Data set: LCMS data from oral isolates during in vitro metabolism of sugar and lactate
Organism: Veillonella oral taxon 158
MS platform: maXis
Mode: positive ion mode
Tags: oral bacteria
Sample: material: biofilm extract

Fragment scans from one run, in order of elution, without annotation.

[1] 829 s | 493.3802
moz = 184.8956 int = 5
moz = 226.9488 int = 4
moz = 282.2776 int = 22
moz = 283.2805 int = 9
moz = 345.3427 int = 5
moz = 447.4030 int = 5
moz = 477.3205 int = 5
moz = 491.3966 int = 4
moz = 491.4399 int = 8
moz = 493.3799 int = 100

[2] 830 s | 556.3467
moz = 150.1272 int = 89
moz = 158.9647 int = 44
moz = 196.1123 int = 100
moz = 216.9213 int = 34
moz = 260.0752 int = 54
moz = 261.0772 int = 66
moz = 352.8984 int = 55
moz = 511.4100 int = 33
moz = 554.4699 int = 37
moz = 556.3497 int = 97

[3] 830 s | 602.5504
moz = 150.1271 int = 89
moz = 151.1328 int = 21
moz = 557.4771 int = 19
moz = 558.5620 int = 18
moz = 560.4987 int = 33
moz = 565.3519 int = 17
moz = 599.4421 int = 17
moz = 600.4184 int = 18
moz = 600.5384 int = 29
moz = 602.5539 int = 100

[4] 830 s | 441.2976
moz = 227.1907 int = 8
moz = 265.9620 int = 7
moz = 295.2732 int = 5
moz = 400.9757 int = 7
moz = 438.3790 int = 6
moz = 438.4157 int = 6
moz = 438.7525 int = 5
moz = 439.2571 int = 10
moz = 439.3745 int = 100
moz = 441.2988 int = 59

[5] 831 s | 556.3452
moz = 123.0901 int = 9
moz = 151.1309 int = 10
moz = 158.9638 int = 10
moz = 180.1501 int = 10
moz = 196.1124 int = 74
moz = 260.0767 int = 19
moz = 320.2689 int = 15
moz = 352.8964 int = 11
moz = 355.9485 int = 9
moz = 556.3454 int = 100

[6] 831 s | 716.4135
moz = 150.1258 int = 19
moz = 252.2670 int = 28
moz = 264.2687 int = 40
moz = 376.3216 int = 12
moz = 578.5740 int = 12
moz = 698.5547 int = 20
moz = 698.6566 int = 12
moz = 699.5677 int = 16
moz = 714.6404 int = 19
moz = 716.4106 int = 100

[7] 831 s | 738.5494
moz = 150.1272 int = 17
moz = 156.1271 int = 7
moz = 175.0843 int = 7
moz = 217.1031 int = 7
moz = 226.9496 int = 13
moz = 353.9014 int = 8
moz = 418.2991 int = 8
moz = 560.4998 int = 13
moz = 598.8690 int = 8
moz = 738.5491 int = 100

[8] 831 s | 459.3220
moz = 150.0379 int = 17
moz = 167.9914 int = 63
moz = 177.0500 int = 30
moz = 192.1393 int = 17
moz = 195.0566 int = 100
moz = 223.2066 int = 16
moz = 311.2950 int = 16
moz = 456.3616 int = 16
moz = 457.3145 int = 21
moz = 459.3196 int = 34

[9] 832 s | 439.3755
moz = 149.1276 int = 4
moz = 181.9926 int = 4
moz = 201.9640 int = 4
moz = 217.1647 int = 3
moz = 300.1321 int = 3
moz = 419.2603 int = 6
moz = 421.3549 int = 4
moz = 436.3214 int = 3
moz = 437.2318 int = 10
moz = 439.3739 int = 100

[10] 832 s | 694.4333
moz = 150.1281 int = 11
moz = 226.9521 int = 5
moz = 368.0782 int = 9
moz = 396.1395 int = 6
moz = 424.1384 int = 100
moz = 425.1406 int = 26
moz = 426.1377 int = 12
moz = 427.1384 int = 10
moz = 560.4975 int = 12
moz = 694.4327 int = 46

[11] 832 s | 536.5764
moz = 150.1268 int = 10
moz = 172.1117 int = 10
moz = 264.2682 int = 100
moz = 265.2705 int = 13
moz = 282.2797 int = 19
moz = 284.3004 int = 9
moz = 520.5082 int = 39
moz = 521.5087 int = 17
moz = 534.5070 int = 10
moz = 536.5755 int = 90

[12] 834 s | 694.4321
moz = 150.1279 int = 17
moz = 226.9536 int = 9
moz = 396.1493 int = 10
moz = 397.1410 int = 6
moz = 424.1397 int = 100
moz = 425.1419 int = 31
moz = 426.1425 int = 17
moz = 467.1071 int = 6
moz = 560.5005 int = 6
moz = 694.4308 int = 65
